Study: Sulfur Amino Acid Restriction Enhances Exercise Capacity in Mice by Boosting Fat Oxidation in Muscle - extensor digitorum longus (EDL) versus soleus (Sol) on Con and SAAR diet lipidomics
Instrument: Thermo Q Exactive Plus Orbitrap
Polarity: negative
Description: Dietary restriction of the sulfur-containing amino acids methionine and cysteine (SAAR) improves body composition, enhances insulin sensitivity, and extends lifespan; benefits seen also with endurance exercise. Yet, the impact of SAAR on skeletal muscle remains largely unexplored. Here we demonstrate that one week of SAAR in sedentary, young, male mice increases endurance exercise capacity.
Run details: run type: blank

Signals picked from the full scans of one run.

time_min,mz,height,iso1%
13.28,729.616,1.1e6,50
13.28,815.561,5.6e5,58
13.28,825.631,5.5e5,47
13.28,841.597,3.9e5,57
13.28,744.278,2.1e5,49
13.28,949.765,1.9e5,67
13.28,773.640,1.7e5,50
13.28,720.202,9.4e4,-
13.28,818.610,9.3e4,58
13.28,995.912,8.9e4,65
13.28,819.509,8.5e4,64
13.30,743.631,3.6e7,51
13.30,843.593,9.0e6,63
13.30,797.602,6.8e5,50
13.30,683.605,3.9e5,41
13.30,967.879,2.9e5,63
13.30,995.785,2.7e5,69
13.30,939.849,2.3e5,71
13.30,805.644,1.0e5,51
13.30,790.612,9.9e4,78
13.30,387.026,7.9e4,-
13.30,801.588,6.9e4,-
13.33,981.768,1.6e5,64
13.33,747.257,1.6e5,-
13.33,742.970,1.2e5,48
13.33,745.941,9.1e4,-
13.33,411.348,8.2e4,-
13.33,977.796,7.9e4,83
13.35,801.546,1.1e5,61
13.35,679.562,6.0e4,-
13.37,519.348,2.9e5,41
13.37,579.535,1.4e5,42
13.40,667.600,1.4e5,43
13.42,670.574,1.0e5,-
13.42,643.556,8.2e4,47
13.44,337.311,8.2e5,27
13.49,549.525,2.4e5,41
13.49,381.374,8.6e4,37
13.49,612.521,6.2e4,-
13.56,690.962,6.7e4,-
13.59,383.353,1.1e5,-
13.68,744.592,1.8e5,-
13.70,700.325,3.0e5,33
13.73,757.647,1.8e5,48
13.73,733.602,1.2e5,54
13.80,781.548,6.3e4,57
13.82,325.311,2.0e5,25
13.82,425.364,1.7e5,25
13.90,997.868,3.2e5,59
13.92,786.302,1.0e5,33
13.94,679.625,8.0e4,35
13.99,692.325,1.9e5,27
14.04,754.669,2.2e5,51
14.04,729.648,6.9e4,41
14.06,751.694,2.3e5,53
14.06,223.029,1.2e5,-
14.09,851.656,9.3e4,62
14.13,771.662,1.3e6,53
14.13,439.379,8.5e4,31
14.16,774.637,1.3e6,50
14.16,871.624,4.1e5,65
14.16,749.616,3.8e5,41
14.18,700.325,8.5e5,32
14.18,658.240,1.0e5,-
14.18,703.300,6.6e4,-
14.18,682.285,6.0e4,-
14.20,685.258,8.9e4,38
14.32,663.569,3.3e5,40
14.32,621.583,1.2e5,44
14.32,409.405,1.1e5,28
14.35,804.293,1.8e5,37
14.37,339.327,8.1e5,24
14.44,591.573,1.9e5,43
14.49,365.343,1.1e5,34
14.51,689.585,1.2e5,54
14.56,423.421,7.9e4,-
14.63,718.316,8.4e5,34
14.63,694.271,2.9e5,26
14.63,817.308,2.9e5,-
14.63,411.384,7.2e4,-
14.63,721.291,7.2e4,-
14.68,790.289,6.9e4,-
14.75,814.334,8.0e5,35
14.75,818.311,9.3e4,-
14.78,721.672,6.0e4,55
14.80,453.395,8.5e4,41
14.87,353.343,4.2e5,25
14.89,720.356,3.2e5,37
15.08,713.290,4.9e5,28
15.08,686.271,4.0e5,33
15.08,710.315,3.0e5,38
15.13,571.498,1.3e6,38
15.13,663.629,1.1e5,54
15.13,581.527,9.8e4,44
15.13,535.521,7.2e4,-
15.16,595.542,3.4e6,39
15.16,598.517,1.9e6,41
15.16,695.505,4.7e5,46
15.18,832.324,3.3e6,35
15.18,808.280,8.7e5,33
15.18,835.299,6.5e5,32
15.20,747.545,6.7e4,59
15.27,633.620,1.7e5,45
15.27,451.452,1.2e5,27
15.35,367.358,2.2e6,25
15.35,449.361,1.0e5,42
15.39,664.309,6.4e4,-
15.42,393.374,9.7e4,30
15.46,679.637,2.0e5,51
15.46,682.612,1.4e5,55
15.46,655.593,8.1e4,40
15.49,752.534,1.0e5,44
15.51,465.468,8.2e4,34
15.54,677.435,1.4e5,41
15.54,605.479,7.0e4,-
15.56,725.515,1.0e5,68
15.58,932.318,2.9e5,45
15.58,935.292,8.3e4,-
15.58,908.274,7.8e4,-
15.61,702.580,8.5e5,46
15.61,675.561,4.1e5,51
15.61,799.566,3.7e5,63
15.63,699.604,1.2e6,45
15.63,749.558,4.5e5,52
15.73,748.387,5.4e5,34
15.73,481.426,1.1e5,39
15.73,751.362,9.6e4,32
15.75,699.544,6.2e4,47
15.77,705.652,7.0e4,46
15.80,381.374,8.2e5,29
15.80,725.559,4.2e5,46
15.80,997.856,1.3e5,68
15.84,701.515,8.3e4,-
15.87,701.577,1.2e5,-
15.87,705.678,8.7e4,52
15.87,727.564,6.4e4,-
15.89,741.321,1.4e6,29
15.89,738.346,1.2e6,31
15.89,714.302,8.9e5,33
15.89,725.620,3.5e5,-
15.89,728.596,2.0e5,34
15.89,625.506,8.5e4,-
15.89,825.583,7.1e4,60
15.89,838.309,6.7e4,-
15.94,623.574,4.8e6,40
15.94,599.529,1.4e6,41
15.94,727.530,3.0e5,-
15.96,626.548,2.0e6,40
15.96,751.574,1.6e6,49
15.96,723.536,5.2e5,55
15.96,609.559,1.3e5,52
15.96,563.553,8.8e4,57
16.01,754.548,2.5e5,54
16.01,728.534,1.9e5,61
16.03,675.667,1.4e5,54
16.03,695.547,8.3e4,56
16.13,709.675,1.3e5,-
16.13,493.499,1.1e5,35
16.13,712.648,7.5e4,-
16.22,707.668,9.6e5,50
16.22,710.643,6.0e5,49
16.22,683.624,3.2e5,45
16.22,997.855,2.2e5,71
16.22,973.809,1.2e5,72
16.22,981.873,8.2e4,-
16.22,692.342,7.4e4,-
16.25,395.389,1.3e6,31
16.27,807.631,2.3e5,63
16.27,477.392,6.9e4,-
16.29,421.405,9.5e4,-
16.32,727.637,6.2e6,50
16.32,730.611,3.4e6,48
16.32,703.592,1.8e6,50
16.32,827.598,1.4e6,61
16.32,713.621,1.6e5,65
16.32,979.790,8.9e4,72
16.32,923.854,7.4e4,82
16.32,280.958,6.7e4,-
16.39,627.521,8.5e4,51
16.46,776.418,6.7e5,38
16.46,779.392,1.0e5,38
16.51,747.722,8.4e4,53
16.58,377.086,1.1e5,-
16.58,653.537,1.0e5,51
16.62,766.377,3.3e6,37
16.62,769.351,2.6e6,37
16.62,742.333,1.5e6,35
16.62,409.405,3.5e5,33
16.62,866.339,1.3e5,49
16.62,754.592,8.4e4,-
16.62,962.597,7.0e4,75
16.67,651.605,2.1e6,47
16.67,654.580,6.9e5,42
16.67,627.561,4.6e5,47
16.69,679.553,1.1e5,44
16.72,717.713,1.5e5,61
16.72,981.873,1.3e5,73
16.74,421.204,7.1e4,-
16.76,507.515,8.4e4,-
16.79,735.695,9.0e4,58
16.81,768.672,6.4e4,-
16.86,720.375,1.1e5,32
16.93,758.644,2.6e5,-
16.95,755.668,6.6e5,55
16.95,855.630,1.2e5,67
17.00,423.421,7.3e5,31
17.02,449.436,1.6e5,33
17.05,655.552,1.3e5,44
17.07,529.462,1.4e5,39
17.12,804.449,6.9e5,38
17.12,789.770,6.2e4,76
17.14,807.423,8.6e4,45
17.21,681.568,5.9e4,-
17.24,726.665,6.1e4,-
17.26,535.546,1.1e5,43
17.26,780.396,6.5e4,-
17.28,794.409,5.3e6,37
17.28,797.383,3.4e6,38
17.28,770.364,1.6e6,37
17.28,894.370,2.4e5,59
17.28,990.627,1.2e5,50
17.28,683.595,6.0e4,-
17.31,679.637,1.4e5,39
17.31,759.758,1.3e5,67
17.33,549.561,1.1e5,35
17.35,437.436,1.9e5,27
17.38,746.639,1.1e5,-
17.43,298.943,9.2e4,-
17.45,748.406,7.5e4,-
17.47,770.689,6.4e4,-
17.64,831.817,6.3e4,56
17.68,683.582,1.5e5,48
17.71,832.480,6.0e5,51
17.71,451.452,4.7e5,30
17.71,477.468,2.3e5,32
17.71,835.454,8.0e4,-
17.71,780.709,6.3e4,-
17.78,754.695,1.4e5,45
17.78,710.669,1.1e5,-
17.85,801.807,1.5e5,60
17.85,808.424,1.1e5,36
17.87,822.440,8.2e6,42
17.87,825.414,3.4e6,40
17.87,798.395,1.6e6,37
17.87,922.401,3.7e5,58
17.87,700.619,1.3e5,-
17.87,884.456,6.1e4,-
17.92,760.308,5.9e4,-
17.97,577.593,1.2e5,-
17.99,389.273,5.9e4,-
18.01,465.468,1.3e5,28
18.01,776.433,7.6e4,-
18.01,798.720,7.5e4,61
18.04,768.710,1.1e5,49
18.11,591.608,1.2e5,45
18.20,808.741,5.9e4,-
18.22,860.513,4.7e5,47
18.25,981.859,2.3e5,67
18.27,782.724,2.2e5,54
18.29,479.483,3.4e5,39
18.32,738.698,1.5e5,-
18.32,505.499,9.5e4,-
18.32,283.417,6.5e4,-
18.32,301.145,5.9e4,-
18.34,843.854,1.1e5,63
18.39,850.471,8.1e6,43
18.39,853.445,2.7e6,41
18.39,826.426,1.3e6,39
18.39,950.432,4.1e5,52
18.39,836.456,9.1e4,-
18.41,781.587,7.0e4,-
18.43,474.286,6.2e4,-
18.48,619.641,1.4e5,44
18.48,255.364,6.1e4,-
18.48,355.112,6.0e4,-
18.51,796.740,1.4e5,53
18.51,752.717,1.0e5,53
18.53,989.923,9.4e4,76
18.53,493.499,9.3e4,-
18.53,760.289,8.2e4,51
18.60,764.713,9.9e4,48
18.60,949.765,8.4e4,-
18.60,971.875,5.9e4,-
18.62,985.841,8.7e4,78
18.62,748.387,6.2e4,-
18.65,633.656,1.2e5,-
18.69,810.756,1.9e5,57
18.69,885.901,1.2e5,56
18.72,888.543,2.6e5,54
18.74,766.729,1.9e5,67
18.76,325.165,6.1e4,-
18.76,671.587,6.0e4,-
18.79,255.365,7.0e4,-
18.81,778.730,6.5e4,-
18.81,647.672,6.3e4,-
18.83,881.475,1.6e6,46
18.83,854.457,7.2e5,46
18.83,978.464,2.8e5,56
18.83,507.514,2.6e5,36
18.83,634.659,6.7e4,-
18.86,878.502,6.9e6,47
18.86,864.487,9.5e4,-
18.86,791.636,6.7e4,-
18.86,283.111,6.6e4,-
18.90,824.771,9.6e4,52
18.90,950.768,7.1e4,-
18.90,397.159,6.5e4,-
18.90,999.770,6.3e4,-
18.93,780.745,1.2e5,56
18.95,834.603,6.5e4,-
18.97,729.677,1.2e5,-
18.97,662.690,7.3e4,-
19.00,792.744,9.5e4,56
19.02,431.337,6.4e4,-
19.04,661.687,1.4e5,-
19.09,521.530,7.0e4,-
19.11,794.760,2.0e5,58
19.11,760.293,1.3e5,-
19.11,838.787,1.0e5,61
19.11,927.947,7.6e4,78
19.14,916.573,1.5e5,58
19.14,683.600,1.3e5,-
19.14,961.768,6.4e4,-
19.18,987.786,1.7e5,74
19.18,675.703,1.3e5,61
19.18,966.870,6.6e4,-
19.18,255.361,6.4e4,-
19.21,773.639,7.1e4,-
19.23,758.944,1.3e5,-
19.23,549.561,6.5e4,-
19.23,761.286,6.4e4,-
19.23,283.414,6.4e4,-
19.25,906.533,4.1e6,50
19.25,909.505,7.1e5,50
19.25,989.755,8.0e4,83
19.28,882.488,3.6e5,36
19.28,255.104,7.5e4,-
19.28,704.737,6.3e4,-
19.28,794.543,5.9e4,-
19.30,535.546,1.3e5,52
19.32,808.776,1.2e5,52
19.35,742.972,6.8e4,-
19.37,963.785,8.1e4,-
19.37,417.322,6.4e4,-
19.39,759.950,8.5e4,-
19.39,776.417,8.1e4,-
19.42,969.994,8.0e4,-
19.42,255.365,7.8e4,-
19.42,820.776,7.5e4,-
19.42,718.753,6.0e4,-
19.44,989.801,4.1e5,71
19.44,703.734,1.3e5,-
19.49,822.791,1.7e5,60
19.49,758.973,1.4e5,56
19.49,992.772,1.3e5,-
19.49,717.749,1.1e5,-
19.49,761.310,7.9e4,-
19.49,742.996,6.8e4,-
19.49,415.234,6.2e4,-
19.49,267.144,6.1e4,-
19.51,760.279,1.3e5,-
19.51,991.766,1.2e5,-
19.51,944.605,7.2e4,-
19.51,744.265,6.7e4,-
19.51,811.588,6.2e4,-
19.54,963.908,5.9e4,-
19.58,998.862,5.9e4,-
19.61,283.418,8.3e4,-
19.65,937.534,2.3e5,56
19.65,397.159,5.8e4,-
19.68,934.565,2.1e6,51
19.68,295.155,6.8e4,-
19.68,341.966,6.5e4,-
19.70,994.792,7.6e4,-
19.70,746.784,7.2e4,-
19.70,259.155,6.4e4,-
19.70,752.698,6.1e4,-
19.72,760.299,1.9e5,53
19.72,726.672,6.3e4,-
19.72,355.112,6.2e4,-
19.72,331.140,6.0e4,-
19.72,563.577,6.0e4,-
19.75,754.582,6.6e4,-
19.77,992.817,7.2e4,-
19.86,846.600,6.8e4,-
19.86,299.866,6.1e4,-
19.91,745.780,9.3e4,-
19.93,760.313,1.3e5,73
19.93,200.950,6.4e4,-
19.93,811.588,6.0e4,-
19.93,850.823,6.0e4,-
19.96,759.944,7.8e4,-
19.96,311.150,6.7e4,-
19.96,453.395,5.9e4,-
19.98,744.293,8.2e4,-
19.98,283.119,7.7e4,-
20.00,758.957,2.1e5,-
20.03,255.101,8.7e4,-
20.03,267.144,6.5e4,-
20.03,357.156,6.5e4,-
